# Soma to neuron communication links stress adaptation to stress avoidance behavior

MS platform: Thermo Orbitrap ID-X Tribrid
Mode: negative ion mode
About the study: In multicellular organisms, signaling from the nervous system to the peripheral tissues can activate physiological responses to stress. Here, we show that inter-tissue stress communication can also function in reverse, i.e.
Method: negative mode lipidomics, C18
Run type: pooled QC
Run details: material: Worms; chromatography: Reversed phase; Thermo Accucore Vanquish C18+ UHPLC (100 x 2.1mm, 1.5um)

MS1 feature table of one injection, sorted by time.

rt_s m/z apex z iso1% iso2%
303 437.3996 7.6e4 - - -
303 509.1701 6.2e4 - - -
303 754.4670 5.0e4 - - -
304 341.3057 1.3e5 - - -
304 381.2067 1.2e5 - - -
304 788.5074 1.1e5 - - -
306 755.4667 5.2e4 - - -
306 353.3058 4.7e4 - - -
307 480.3456 2.8e5 - - -
309 789.5112 6.8e4 - - -
309 864.5388 4.9e4 - - -
310 882.5490 2.8e5 1 55 17
310 872.5646 2.5e5 1 45 -
310 834.5494 1.3e5 1 32 -
312 297.2797 2.0e5 - - -
312 697.3592 1.4e5 - - -
312 446.3482 1.0e5 - - -
312 902.5539 5.8e4 1 71 -
312 926.5749 5.2e4 - - -
313 389.2670 1.6e5 - - -
313 510.3796 1.2e5 - - -
313 325.2746 1.2e5 - - -
313 942.5694 7.7e4 1 63 -
313 846.5490 6.2e4 - - -
313 389.2904 5.4e4 - - -
313 299.0060 5.1e4 - - -
315 519.2449 1.1e5 - - -
315 501.2341 9.6e4 - - -
315 527.4315 6.1e4 - - -
316 559.4576 7.1e4 - - -
316 367.0886 6.4e4 - - -
316 842.5173 5.9e4 - - -
318 467.4102 5.6e4 - - -
319 627.5565 3.7e5 - - -
319 269.2580 9.6e4 - - -
319 433.2544 8.7e4 - - -
319 756.4818 5.8e4 1 53 -
319 742.4657 4.7e4 - - -
321 776.5073 7.2e4 - - -
323 393.2773 3.7e5 - - -
323 403.3060 2.1e5 - - -
323 613.5407 1.7e5 - - -
323 479.3375 1.5e5 - - -
323 395.2741 8.4e4 - - -
323 476.1263 6.3e4 - - -
323 643.1556 5.0e4 - - -
323 327.1081 4.7e4 - - -
323 383.3163 4.7e4 - - -
324 641.5721 1.3e5 - - -
324 443.3375 7.6e4 - - -
326 507.2450 1.1e5 - - -
326 744.4814 7.1e4 - - -
327 854.5538 6.8e4 - - -
327 563.2705 5.0e4 - - -
329 760.5137 8.3e4 - - -
329 551.4678 6.5e4 - - -
329 315.2175 5.6e4 - - -
329 441.2854 5.4e4 - - -
329 871.5524 5.4e4 - - -
330 856.5119 3.8e5 1 54 12
330 351.2513 2.4e5 - - -
330 878.5540 1.5e5 1 49 -
330 880.5700 1.4e5 1 57 -
332 770.4967 1.3e5 1 38 -
332 844.5123 6.0e4 - - -
332 385.2957 5.1e4 - - -
333 559.4576 2.3e5 1 31 -
333 425.3058 2.2e5 1 25 -
333 333.2797 8.1e4 - - -
335 860.5647 4.4e5 1 48 17
335 377.2670 1.8e5 - - -
335 353.3059 5.8e4 - - -
335 922.5790 5.2e4 - - -
336 910.5437 8.2e4 - - -
336 844.5699 5.4e4 - - -
336 816.5387 5.4e4 - - -
338 894.5491 1.4e5 1 65 -
338 297.0469 7.8e4 - - -
339 577.2328 2.6e5 1 32 -
339 313.0783 2.3e5 - - -
339 856.5339 1.4e5 1 56 -
341 509.1701 2.4e5 1 31 -
341 369.3007 1.9e5 - - -
341 768.4810 1.2e5 - - -
342 395.3527 2.0e5 - - -
342 283.2559 1.2e5 - - -
342 497.3481 5.3e4 - - -
344 832.5124 4.6e5 1 59 15
344 794.4967 2.6e5 1 47 -
344 842.5544 9.5e4 - - -
344 441.2127 5.0e4 - - -
345 522.3562 3.9e5 1 43 -
345 397.3684 9.7e4 - - -
345 437.2025 5.0e4 - - -
345 778.5014 5.0e4 - - -
347 898.5802 1.5e5 1 58 22
347 776.4862 8.1e4 - - -
347 539.4678 6.5e4 - - -
347 535.3121 5.3e4 - - -
347 397.2956 5.2e4 - - -
348 295.2529 3.1e5 - - -
348 295.2730 2.0e5 - - -
348 579.5360 1.6e5 1 47 -
348 475.3457 1.6e5 - - -
348 295.2483 1.5e5 - - -
348 418.2160 5.6e4 - - -
348 357.2643 5.0e4 - - -
350 591.5357 4.4e5 - - -
350 459.2702 2.4e5 - - -
350 758.4972 2.2e5 1 38 -
350 391.2518 1.0e5 - - -
350 471.2240 8.8e4 - - -
350 601.5174 8.0e4 - - -
350 866.5540 7.2e4 - - -
350 353.2694 5.6e4 - - -
350 292.1918 5.3e4 - - -
350 305.0229 5.1e4 - - -
350 409.2076 4.9e4 - - -
351 295.2783 1.9e5 - - -
351 569.1913 1.3e5 - - -
351 884.5646 1.1e5 1 47 -
351 882.5269 1.0e5 - - -
351 404.2004 7.1e4 - - -
351 814.5228 6.0e4 - - -
351 261.1706 5.9e4 - - -
351 436.1820 5.8e4 - - -
351 524.2445 5.2e4 - - -
353 541.4471 1.5e5 1 39 -
353 810.4921 8.3e4 - - -
353 820.5127 6.1e4 - - -
353 283.2774 5.2e4 - - -
353 499.2548 5.1e4 - - -
353 515.3221 4.8e4 - - -
355 789.4701 1.3e5 1 46 -
355 848.5645 7.2e4 - - -
355 459.3263 6.5e4 - - -
355 783.5007 5.8e4 - - -
358 874.5803 4.7e5 1 51 -
358 748.5186 2.3e5 1 59 -
358 283.2744 1.3e5 - - -
359 952.5305 9.9e4 1 73 -
359 920.5646 6.9e4 - - -
359 337.2360 6.8e4 - - -
359 391.2334 6.5e4 - - -
359 453.3584 5.1e4 - - -
361 495.4415 7.6e4 - - -
361 257.2396 7.5e4 - - -
361 771.5005 5.2e4 - - -
362 479.2236 3.1e5 1 20 37
362 506.2429 3.0e5 1 39 -
362 359.1523 2.9e5 - - -
362 443.2631 2.0e5 - - -
362 565.2847 1.5e5 - - -
362 557.2400 1.0e5 - - -
362 858.5832 7.4e4 - - -
362 466.4344 6.9e4 - - -
362 267.1601 5.5e4 - - -
362 471.3324 5.4e4 - - -
362 388.2054 5.3e4 - - -
362 479.2495 4.8e4 - - -
364 525.2502 4.4e5 1 31 12
364 727.5183 3.6e5 1 47 -
364 887.5008 3.1e5 1 68 39
364 427.2144 2.5e5 1 31 -
364 589.3052 1.1e5 - - -
364 533.2605 1.0e5 - - -
364 603.3211 9.4e4 - - -
364 886.5798 7.5e4 - - -
364 459.2960 5.8e4 - - -
364 1022.5339 5.3e4 1 82 -
365 940.5303 2.9e5 1 61 20
365 861.5033 7.9e4 1 57 -
365 447.2403 6.8e4 - - -
365 591.3021 6.6e4 - - -
365 346.2596 5.8e4 - - -
365 573.2916 4.9e4 - - -
367 465.4309 2.6e5 - - -
367 782.4965 1.8e5 - - -
367 815.4861 1.2e5 1 62 -
367 397.2228 7.4e4 - - -
367 503.2683 6.9e4 - - -
367 383.3162 6.8e4 - - -
367 559.3121 6.0e4 - - -
367 778.5019 5.7e4 - - -
367 367.2486 5.6e4 - - -
367 467.3740 5.2e4 - - -
367 445.2805 5.1e4 - - -
367 760.5122 4.7e4 - - -
368 882.5490 1.4e5 - - -
368 529.2649 5.1e4 - - -
368 340.2936 4.9e4 - - -
368 491.2129 4.8e4 - - -
370 856.5692 1.3e5 1 46 -
370 764.4859 6.8e4 - - -
370 577.2861 4.7e4 - - -
371 808.5124 2.8e5 1 54 -
371 427.3425 2.4e5 1 46 -
371 454.3534 2.2e5 - - -
371 746.4970 1.4e5 1 52 -
371 896.5644 1.0e5 - - -
